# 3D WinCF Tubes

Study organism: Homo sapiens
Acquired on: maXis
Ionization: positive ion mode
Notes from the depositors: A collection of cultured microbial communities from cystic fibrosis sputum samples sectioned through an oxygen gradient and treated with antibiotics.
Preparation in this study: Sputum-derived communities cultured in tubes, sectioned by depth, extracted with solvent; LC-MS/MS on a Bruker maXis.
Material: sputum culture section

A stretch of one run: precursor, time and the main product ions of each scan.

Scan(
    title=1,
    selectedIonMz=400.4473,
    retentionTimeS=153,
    mz=[84.044,84.079,112.082,118.084,128.064,129.099,143.083,145.058,165.053,168.122,185.133,187.104,188.104,215.100,226.120,229.122,229.162,235.116,240.141,244.126,254.117,255.123,258.149,272.123,286.140,290.134,311.182,337.139],
    intensity=[13,16,14,37,15,14,14,16,14,13,17,14,16,16,23,22,15,13,15,19,17,14,15,32,13,100,15,14]
)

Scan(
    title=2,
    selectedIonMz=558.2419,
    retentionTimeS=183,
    mz=[86.096,110.067,167.089,173.091,180.051,184.974,187.107,199.100,203.131,227.063,241.080,252.125,267.097,273.072,284.124,292.090,310.107,311.144,329.940,339.161,347.221,356.108,357.109,381.139,409.132,427.150,430.159,451.146],
    intensity=[13,16,16,12,13,12,13,15,13,15,58,13,12,14,13,18,14,13,15,13,13,100,16,19,12,15,12,12]
)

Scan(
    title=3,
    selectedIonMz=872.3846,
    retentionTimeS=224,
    mz=[112.892,155.075,207.120,323.183,457.170,461.208,536.732,630.121,663.992,712.966,745.873,784.754,795.808,832.302,843.389,843.626,858.361,861.369,862.191,863.593,865.007,869.128,869.175,869.368,869.415,869.625,870.300,872.385],
    intensity=[17,17,17,17,20,24,18,25,25,20,29,19,17,22,24,20,25,26,23,21,17,21,17,22,17,23,20,100]
)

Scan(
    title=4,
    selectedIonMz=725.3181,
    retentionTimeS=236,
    mz=[77.066,86.095,120.077,135.050,147.011,164.033,166.084,168.031,229.113,229.154,230.161,248.039,264.107,328.133,375.222,386.034,415.189,431.082,444.198,512.912,514.267,591.091,598.241,611.251,611.740,632.779,645.806,723.316],
    intensity=[13,17,13,11,14,14,13,15,13,100,30,12,14,12,15,12,11,13,14,15,19,11,15,17,14,13,12,12]
)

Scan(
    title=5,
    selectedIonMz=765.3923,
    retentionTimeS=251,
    mz=[128.932,140.069,155.077,156.084,205.095,226.152,232.175,254.140,256.201,264.815,301.797,302.150,303.157,353.199,360.171,365.175,366.183,444.123,447.501,500.981,536.885,543.097,544.938,555.298,557.093,557.281,626.042,654.174],
    intensity=[13,13,13,16,13,28,15,20,12,13,14,100,27,15,18,14,16,15,12,12,14,13,12,21,12,13,14,14]
)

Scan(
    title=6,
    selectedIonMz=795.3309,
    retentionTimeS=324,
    mz=[105.066,111.973,195.029,234.945,259.152,262.942,269.174,294.715,345.006,408.312,409.161,409.268,410.165,411.242,412.177,446.989,450.927,465.196,484.260,489.185,521.865,540.955,602.815,606.556,664.150,697.368,723.033,737.332],
    intensity=[9,8,9,7,9,6,6,7,7,8,100,10,45,10,7,7,7,9,9,6,6,8,6,8,7,8,8,7]
)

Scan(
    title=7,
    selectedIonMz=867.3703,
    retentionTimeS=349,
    mz=[113.095,136.077,157.047,161.005,301.124,346.699,347.722,357.847,395.690,428.330,429.775,437.191,438.203,452.786,453.091,453.167,453.243,454.062,454.169,455.168,455.293,456.170,456.707,457.302,535.646,603.536,726.624,765.980],
    intensity=[1,1,1,1,1,2,1,1,1,1,1,5,3,1,1,100,2,1,27,14,2,3,1,1,1,1,1,1]
)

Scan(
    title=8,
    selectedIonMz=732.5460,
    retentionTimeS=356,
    mz=[101.090,117.089,120.079,133.087,135.011,135.082,157.122,164.931,175.130,184.072,185.084,233.172,270.977,289.118,291.215,291.251,316.281,318.300,336.049,340.190,362.014,415.207,437.192,511.120,567.070,599.248,666.223,732.552],
    intensity=[15,36,18,12,11,13,15,13,15,100,13,24,11,12,22,11,12,23,12,17,12,14,59,10,11,12,12,12]
)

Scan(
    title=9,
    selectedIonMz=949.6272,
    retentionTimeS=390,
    mz=[104.104,105.921,164.054,179.987,184.071,326.893,329.882,347.933,390.197,478.322,496.340,496.404,497.341,498.253,498.341,499.336,518.257,518.324,519.321,541.232,557.206,582.252,607.040,771.061,789.199,850.993,884.441,947.593],
    intensity=[38,10,14,11,20,15,11,15,10,12,100,12,56,12,16,14,10,32,16,10,12,10,12,12,10,10,11,11]
)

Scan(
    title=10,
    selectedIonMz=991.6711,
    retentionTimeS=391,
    mz=[104.103,106.105,184.082,306.289,478.330,495.107,496.103,496.341,496.394,497.345,498.315,498.350,517.958,518.318,519.149,519.324,576.309,599.438,603.357,631.075,684.348,740.568,802.000,915.030,929.082,939.003,960.234,991.681],
    intensity=[39,11,9,9,16,10,8,100,13,46,9,23,8,42,8,10,9,10,10,9,9,8,8,8,10,8,8,22]
)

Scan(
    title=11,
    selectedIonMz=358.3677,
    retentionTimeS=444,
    mz=[105.997,106.082,222.142,227.192,234.148,265.278,283.200,296.297,296.328,314.340,317.272,337.063,340.347,340.373,341.368,341.669,358.363],
    intensity=[7,10,9,11,7,9,6,7,9,9,11,9,15,11,13,16,100]
)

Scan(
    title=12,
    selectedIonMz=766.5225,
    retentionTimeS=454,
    mz=[74.083,83.083,140.121,164.023,176.107,179.977,184.072,185.073,186.079,193.115,240.247,265.252,277.224,278.225,338.824,340.337,467.373,468.374,507.407,508.401,579.528,589.479,590.489,611.511,709.511,725.533,761.784,762.596],
    intensity=[7,7,8,7,7,7,100,31,12,7,8,8,10,7,9,7,17,8,26,7,9,26,12,7,7,7,7,16]
)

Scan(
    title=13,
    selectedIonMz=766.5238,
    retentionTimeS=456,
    mz=[83.083,98.101,98.981,131.026,143.007,149.133,184.072,185.074,186.078,221.225,264.984,277.219,298.801,333.242,352.263,369.264,467.368,468.376,492.410,507.408,577.519,589.479,607.493,625.509,629.530,653.448,762.588,763.598],
    intensity=[6,6,6,7,6,6,100,14,16,6,6,9,6,7,7,6,20,18,8,27,7,8,15,9,6,6,8,8]
)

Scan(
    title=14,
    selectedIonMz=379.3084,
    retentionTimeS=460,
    mz=[95.079,134.100,136.932,143.071,144.088,156.072,182.083,182.138,183.086,184.073,195.094,195.129,208.134,211.130,213.014,236.126,237.052,237.135,251.160,253.928,273.217,285.157,292.015,302.931,309.145,338.162,377.359,379.311],
    intensity=[7,6,7,7,9,8,21,8,7,8,13,7,7,8,6,6,7,8,8,10,10,10,9,8,9,7,7,100]
)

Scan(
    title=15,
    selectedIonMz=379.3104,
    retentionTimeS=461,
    mz=[95.069,114.070,125.014,130.068,155.095,176.057,182.083,183.086,184.069,195.090,196.105,202.976,203.177,209.110,215.062,251.148,256.274,264.273,291.065,291.214,295.190,312.330,312.390,321.157,331.310,343.222,377.027,379.311],
    intensity=[6,5,4,4,5,4,23,8,5,4,6,4,5,5,6,4,4,6,4,4,4,4,5,6,6,4,6,100]
)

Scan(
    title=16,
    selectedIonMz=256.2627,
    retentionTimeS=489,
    mz=[95.082,102.090,128.957,149.945,170.115,177.161,184.073,184.239,191.074,193.193,212.102,213.081,217.122,226.085,227.108,237.120,247.263],
    intensity=[22,9,11,9,9,11,100,10,8,13,11,12,9,11,12,9,12]
)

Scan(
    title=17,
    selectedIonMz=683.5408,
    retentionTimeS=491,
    mz=[85.095,120.962,133.082,168.963,171.096,185.076,191.145,218.060,231.990,245.076,264.259,265.278,290.224,293.198,321.670,330.861,353.267,354.152,354.268,356.277,440.206,468.098,512.224,519.262,522.283,551.322,617.511,680.437],
    intensity=[6,6,8,6,7,6,7,6,7,8,7,6,5,5,6,7,100,7,56,6,6,6,7,7,7,9,7,6]
)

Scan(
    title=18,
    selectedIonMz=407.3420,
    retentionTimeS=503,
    mz=[47.919,95.083,109.100,120.090,124.997,138.074,159.119,182.081,183.087,184.073,195.093,196.096,199.148,224.009,225.132,248.033,251.050,264.269,265.271,270.209,340.689,352.162,363.191,370.995,382.854,382.963,387.422,407.341],
    intensity=[3,3,2,5,4,2,2,11,2,7,2,3,2,2,2,2,3,8,3,2,2,2,2,2,2,2,3,100]
)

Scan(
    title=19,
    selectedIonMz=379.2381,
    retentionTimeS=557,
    mz=[81.071,86.094,109.936,124.997,155.945,184.077,213.105,220.079,223.084,224.067,224.114,225.080,228.119,234.074,235.074,239.079,250.081,251.081,252.086,253.090,261.088,264.265,295.163,308.152,309.155,336.206,361.231,379.236],
    intensity=[3,2,2,3,2,4,2,2,9,3,2,6,2,2,2,3,4,100,20,6,2,2,2,32,7,2,3,3]
)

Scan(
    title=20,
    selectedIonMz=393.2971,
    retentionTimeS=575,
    mz=[111.008,125.001,138.086,148.905,149.021,150.020,151.027,152.067,180.174,184.068,196.080,199.117,203.078,229.135,240.132,244.290,264.256,265.259,265.281,267.081,278.788,293.144,312.323,349.329,356.311],
    intensity=[7,6,7,5,100,5,8,5,6,19,8,7,7,7,5,11,8,5,4,7,10,8,8,5,11]
)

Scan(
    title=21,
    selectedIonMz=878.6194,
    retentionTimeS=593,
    mz=[142.022,184.073,194.020,252.265,255.222,264.268,265.252,265.275,282.278,283.992,296.191,305.982,333.199,506.494,517.398,518.491,519.492,520.507,521.498,536.501,537.502,603.531,604.568,698.553,699.563,808.584,811.615,833.628],
    intensity=[15,27,19,22,15,55,15,35,18,36,17,75,15,32,15,65,25,20,16,100,61,17,16,17,23,23,23,18]
)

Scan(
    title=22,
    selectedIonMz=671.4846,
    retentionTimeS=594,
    mz=[89.053,97.095,145.097,172.851,191.118,224.224,239.227,252.274,261.176,263.255,266.270,269.001,275.199,283.264,284.275,312.292,325.252,333.198,335.211,391.247,392.267,405.446,428.137,479.374,532.362,599.375,668.271,671.484],
    intensity=[9,10,11,10,10,9,9,12,9,10,9,9,10,12,10,10,9,9,9,10,10,11,12,11,9,12,9,100]
)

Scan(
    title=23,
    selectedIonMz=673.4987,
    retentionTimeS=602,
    mz=[117.094,157.119,169.067,177.113,186.135,205.105,205.128,223.201,227.126,240.943,258.213,264.266,265.107,273.201,335.225,336.220,342.313,353.230,375.246,378.317,382.711,391.248,464.403,630.542,669.922,671.486,671.611,673.502],
    intensity=[6,5,7,7,5,6,6,6,6,6,5,8,7,8,17,5,5,5,6,5,5,8,6,6,6,20,7,100]
)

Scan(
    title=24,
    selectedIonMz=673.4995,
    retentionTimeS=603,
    mz=[89.058,108.109,110.099,115.068,157.121,173.157,204.090,215.059,227.130,228.130,284.272,292.349,313.308,319.225,332.223,335.179,335.225,336.219,336.279,351.294,370.238,391.245,417.360,610.381,617.616,671.480,671.603,673.501],
    intensity=[6,6,6,6,10,6,7,7,6,6,6,6,7,9,6,6,5,8,7,6,6,15,6,6,6,25,7,100]
)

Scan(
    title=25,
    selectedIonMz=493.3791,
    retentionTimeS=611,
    mz=[147.120,165.061,182.090,253.043,254.042,271.122,283.167,309.101,362.079,365.171,365.978,378.372,396.447,405.327,405.658,406.328,408.325,408.811,421.233,433.262,433.325,434.329,435.320,450.358,451.332,452.338,452.401,493.383],
    intensity=[14,12,14,17,13,11,14,9,11,15,10,10,12,100,12,31,11,14,10,13,61,48,10,10,82,29,12,25]
)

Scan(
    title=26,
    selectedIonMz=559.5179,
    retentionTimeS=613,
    mz=[111.115,137.095,194.921,277.135,280.101,281.083,282.284,283.167,309.167,337.271,338.247,369.676,379.204,406.327,409.306,427.690,461.547,468.732,509.911,512.333,520.418,527.302,547.280,554.381,556.584,557.451,557.568,559.522],
    intensity=[9,7,6,4,7,7,9,7,5,6,8,5,6,6,4,8,7,5,8,5,5,6,4,6,4,5,9,100]
)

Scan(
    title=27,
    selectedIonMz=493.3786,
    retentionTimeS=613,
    mz=[103.073,154.934,162.059,176.075,177.111,184.067,188.066,230.829,253.044,254.042,282.234,283.254,308.328,309.105,327.123,329.226,365.178,366.184,405.326,406.328,407.333,412.069,433.325,434.319,451.330,455.307,475.374,493.379],
    intensity=[10,10,10,12,9,10,10,12,20,8,9,9,11,16,8,10,13,8,100,34,16,11,73,41,38,18,8,11]
)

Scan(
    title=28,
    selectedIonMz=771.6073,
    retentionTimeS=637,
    mz=[98.067,120.155,120.963,123.110,124.081,149.079,164.005,184.073,184.118,267.257,330.269,335.219,342.302,342.328,440.374,468.374,493.408,495.399,627.533,628.546,629.544,709.518,710.530,727.461,731.380,768.561,769.543,771.610],
    intensity=[8,10,14,8,10,10,23,100,10,9,9,9,14,14,9,9,9,16,9,11,15,11,9,12,8,11,11,86]
)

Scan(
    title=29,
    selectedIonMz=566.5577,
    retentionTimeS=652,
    mz=[93.065,99.078,123.117,135.004,184.196,243.121,252.269,253.278,254.207,264.269,265.265,281.295,282.277,283.278,284.287,291.279,299.305,309.325,310.306,312.366,327.337,378.299,394.392,530.526,532.423,563.461,564.584,564.820],
    intensity=[11,11,9,10,10,8,25,9,11,100,17,35,42,25,8,10,20,16,33,11,21,9,10,10,10,9,11,9]
)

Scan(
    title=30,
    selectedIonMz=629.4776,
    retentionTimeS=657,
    mz=[109.094,115.963,129.124,161.129,187.144,242.273,251.155,257.199,261.218,271.247,313.270,314.276,315.173,319.223,324.308,327.225,340.305,343.194,351.205,375.259,382.335,456.331,569.323,584.525,612.496,627.477,627.647,629.475],
    intensity=[9,7,9,7,7,8,7,6,6,6,6,8,8,7,8,6,6,7,6,7,6,6,8,6,7,7,6,100]
)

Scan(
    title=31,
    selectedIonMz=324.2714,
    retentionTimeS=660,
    mz=[99.012,100.019,112.022,126.034,128.051,147.117,175.098,177.097,185.883,196.116,210.126,215.135,221.091,224.143,226.079,238.140,242.114,265.110,267.162,284.033,284.134,322.173,324.269],
    intensity=[11,14,15,15,14,17,13,12,7,14,11,8,10,10,12,15,9,12,10,8,16,9,100]
)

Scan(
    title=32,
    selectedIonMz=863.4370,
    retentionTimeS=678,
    mz=[74.063,119.084,133.063,157.812,173.159,175.129,207.993,232.293,277.104,281.130,362.169,395.212,397.206,413.217,427.249,428.252,447.312,525.267,561.437,598.494,725.557,726.554,747.454,750.506,796.537,808.571,809.606,863.435],
    intensity=[11,17,9,11,10,11,11,13,11,10,10,12,10,10,16,28,10,11,10,9,15,12,9,12,11,17,13,100]
)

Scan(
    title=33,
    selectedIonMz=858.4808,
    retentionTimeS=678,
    mz=[81.030,111.041,119.083,120.089,130.056,133.057,171.052,181.082,223.120,297.136,347.140,356.235,390.814,397.214,413.224,415.214,427.251,428.253,429.250,438.993,525.272,573.309,574.314,575.317,669.309,790.542,841.488,855.535],
    intensity=[11,21,68,20,10,17,12,10,10,15,10,11,10,11,17,14,100,38,23,10,11,13,14,11,10,20,11,10]
)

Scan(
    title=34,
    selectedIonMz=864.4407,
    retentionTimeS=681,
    mz=[99.040,104.102,117.098,119.082,123.117,145.101,205.068,208.002,263.239,275.083,295.124,311.263,313.272,323.190,413.219,429.251,468.808,575.484,614.546,661.776,750.509,776.451,798.552,806.550,808.593,844.469,861.693,864.433],
    intensity=[16,16,19,16,17,20,18,16,21,19,17,17,20,21,21,16,16,16,18,17,17,17,16,28,18,17,18,100]
)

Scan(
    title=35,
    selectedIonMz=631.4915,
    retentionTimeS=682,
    mz=[95.084,97.095,144.107,148.949,158.962,190.160,209.962,226.154,226.953,247.217,266.287,314.281,335.260,338.282,368.230,373.244,377.257,421.983,427.312,432.406,560.540,575.497,585.546,629.365,629.477,629.542,629.655,631.492],
    intensity=[8,10,12,9,9,9,12,9,9,11,8,9,9,9,9,13,9,10,10,10,13,13,9,10,13,15,8,100]
)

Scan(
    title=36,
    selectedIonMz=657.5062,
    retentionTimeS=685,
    mz=[80.950,82.073,89.095,101.060,105.074,131.074,133.085,184.072,189.090,203.177,223.080,259.128,289.271,291.188,337.315,352.984,376.241,377.267,395.000,495.441,551.021,577.199,587.455,592.307,602.509,618.581,655.490,657.502],
    intensity=[20,12,18,14,24,15,14,10,14,11,14,13,13,12,12,12,11,13,16,12,12,12,13,12,14,12,20,100]
)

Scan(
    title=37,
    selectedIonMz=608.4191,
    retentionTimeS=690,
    mz=[87.044,97.064,97.099,149.130,151.005,153.128,169.154,174.147,266.282,282.316,283.264,283.292,283.318,309.110,312.309,327.331,356.382,495.320,509.833,520.584,569.197,590.652,605.380,605.439,606.534,606.574,606.682,608.418],
    intensity=[8,8,8,7,6,6,8,6,9,8,7,5,7,6,8,7,6,6,10,9,6,6,6,7,6,7,12,100]
)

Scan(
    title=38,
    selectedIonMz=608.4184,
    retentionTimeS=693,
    mz=[97.099,120.079,121.102,123.086,125.032,132.100,183.140,200.953,203.131,264.264,279.226,279.838,282.315,283.263,285.230,311.312,313.273,327.270,422.332,499.438,520.583,521.579,523.319,538.341,547.507,595.783,606.182,608.418],
    intensity=[15,11,12,9,11,11,11,9,13,14,15,10,16,13,10,11,16,12,12,10,14,9,9,9,10,10,9,100]
)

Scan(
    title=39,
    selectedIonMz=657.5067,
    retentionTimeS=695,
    mz=[127.108,149.128,187.162,207.126,224.182,263.255,279.230,317.760,319.225,322.362,341.314,370.341,377.263,407.309,437.238,443.395,487.371,493.392,574.441,618.515,619.410,632.435,654.701,655.115,655.496,655.573,655.629,657.503],
    intensity=[5,6,6,5,5,5,5,5,5,7,5,5,5,4,6,5,5,5,5,5,5,5,5,5,7,5,7,100]
)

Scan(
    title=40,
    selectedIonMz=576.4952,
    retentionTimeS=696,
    mz=[132.109,146.908,162.049,180.981,232.063,234.793,277.009,277.158,282.279,322.277,338.342,427.208,437.970,441.142,481.985,482.434,483.889,499.297,534.488,536.425,536.462,541.538,558.056,562.484,573.483,574.346,574.379,576.496],
    intensity=[9,9,12,9,12,8,10,10,14,10,10,8,11,7,10,10,10,7,6,12,8,10,7,10,12,10,9,100]
)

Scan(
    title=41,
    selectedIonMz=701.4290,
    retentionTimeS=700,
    mz=[163.141,184.073,184.102,226.944,246.165,255.238,264.247,299.052,308.304,318.218,339.289,340.356,355.138,369.343,443.391,571.330,573.289,576.500,625.389,632.499,645.367,645.449,646.372,647.367,647.426,648.384,698.622,699.609],
    intensity=[13,87,12,11,11,10,12,14,12,12,12,13,12,12,10,10,11,35,23,15,100,12,67,16,12,10,12,22]
)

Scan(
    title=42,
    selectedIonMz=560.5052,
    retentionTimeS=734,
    mz=[158.966,177.053,190.018,206.109,210.052,218.928,218.966,233.018,242.944,250.205,268.263,278.248,281.274,282.281,286.045,286.266,309.160,330.003,357.157,394.128,415.248,513.261,515.308,517.521,533.442,558.461,558.565,560.506],
    intensity=[16,9,10,10,10,12,9,10,7,7,9,9,9,8,8,9,9,8,10,7,11,6,6,7,10,6,9,100]
)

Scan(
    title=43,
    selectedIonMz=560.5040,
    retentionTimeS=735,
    mz=[135.002,162.051,162.997,176.073,193.113,205.818,250.950,251.316,254.052,320.307,339.227,380.211,424.309,443.027,451.363,470.900,473.271,514.491,515.328,525.278,526.682,543.493,556.584,558.123,558.386,558.546,558.964,560.506],
    intensity=[13,8,6,5,6,5,8,5,6,9,7,6,9,8,6,5,9,6,5,7,7,5,7,7,6,7,4,100]
)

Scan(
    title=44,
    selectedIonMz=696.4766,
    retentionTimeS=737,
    mz=[117.085,143.076,162.051,181.120,240.234,283.254,311.292,313.273,333.191,349.273,369.335,381.406,413.301,414.199,416.220,491.457,507.400,559.603,560.500,561.264,561.503,562.506,563.493,628.423,630.592,677.440,693.472,694.625],
    intensity=[7,7,6,5,6,5,8,10,6,9,6,6,5,7,7,5,6,8,100,5,55,8,5,7,5,6,5,19]
)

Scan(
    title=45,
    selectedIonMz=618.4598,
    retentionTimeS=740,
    mz=[80.946,101.070,179.132,208.123,238.052,282.308,283.264,296.322,300.287,328.214,360.081,363.022,376.295,385.235,391.295,395.280,410.397,463.269,505.249,554.793,560.504,560.586,561.508,562.484,574.394,607.933,615.585,616.586],
    intensity=[8,10,14,10,9,9,12,11,8,9,9,12,10,10,8,10,7,11,7,7,100,8,40,10,9,7,20,23]
)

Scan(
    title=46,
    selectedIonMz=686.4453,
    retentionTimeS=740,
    mz=[64.087,95.086,133.087,154.070,174.147,265.275,285.258,309.006,313.009,317.085,322.113,337.162,340.396,403.044,404.990,427.073,450.447,509.458,523.484,547.448,560.502,561.505,562.515,563.522,642.433,683.440,683.546,684.583],
    intensity=[9,10,12,8,7,10,10,7,7,7,9,7,9,7,7,6,7,7,6,6,100,43,13,7,8,8,7,6]
)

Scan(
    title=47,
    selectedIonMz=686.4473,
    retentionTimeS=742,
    mz=[161.073,174.052,203.131,250.138,264.266,280.264,295.097,308.296,311.274,337.366,379.319,397.028,450.442,496.737,549.478,560.504,560.632,561.507,562.505,616.055,624.546,628.586,629.509,642.961,645.560,683.608,684.576,684.679],
    intensity=[11,8,10,8,11,10,7,9,9,10,9,7,18,8,8,100,7,51,25,9,7,9,7,10,8,9,17,9]
)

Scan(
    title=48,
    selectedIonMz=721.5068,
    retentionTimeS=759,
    mz=[97.070,123.115,135.145,137.128,138.145,164.926,176.065,184.075,185.077,215.144,240.246,282.277,314.276,335.172,337.286,364.291,542.492,549.482,551.324,577.517,578.520,605.549,606.565,607.396,608.393,627.517,663.461,685.432],
    intensity=[12,13,17,12,13,13,13,36,13,13,13,18,12,15,12,14,21,12,39,88,37,13,16,16,12,19,19,100]
)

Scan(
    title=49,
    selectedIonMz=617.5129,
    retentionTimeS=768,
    mz=[87.041,101.068,219.113,242.282,251.083,254.832,264.267,284.276,289.160,297.000,302.016,308.130,345.252,359.064,361.286,415.220,453.364,554.570,556.125,560.499,566.651,573.360,606.940,612.019,614.597,615.451,615.581,617.513],
    intensity=[9,13,9,11,9,9,11,7,7,6,8,11,7,8,9,7,7,8,7,12,8,7,7,7,9,6,100,35]
)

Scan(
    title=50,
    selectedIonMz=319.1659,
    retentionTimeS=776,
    mz=[77.035,104.997,107.054,138.060,140.079,175.087,176.078,186.095,190.072,199.139,211.095,212.107,213.113,214.110,215.117,223.106,236.104,251.142,262.111,263.104,264.125,278.134,279.137,300.159,301.137,301.204,302.160,319.167],
    intensity=[8,10,16,9,9,7,9,8,7,7,9,10,25,10,8,9,21,9,13,10,8,12,9,9,8,9,8,100]
)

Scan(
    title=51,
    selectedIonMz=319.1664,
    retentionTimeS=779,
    mz=[62.889,83.059,111.087,131.092,135.063,149.067,151.064,159.074,162.036,177.108,197.072,197.125,201.108,212.815,213.111,214.126,218.132,224.066,236.107,237.112,238.112,260.162,261.189,262.108,279.143,279.149,303.132,319.166],
    intensity=[16,12,13,14,15,15,14,16,14,15,12,19,14,12,58,18,12,12,26,79,21,16,12,15,14,15,18,100]
)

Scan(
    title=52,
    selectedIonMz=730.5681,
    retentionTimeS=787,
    mz=[83.081,99.113,115.080,121.100,123.111,166.064,184.073,185.072,219.133,236.912,263.239,264.262,289.230,307.066,308.000,337.269,338.272,339.289,340.887,390.272,392.290,430.790,462.302,543.504,589.531,590.553,591.530,617.003],
    intensity=[15,12,13,12,14,11,100,19,11,10,18,11,10,12,12,15,11,29,12,12,13,10,12,17,14,11,17,12]
)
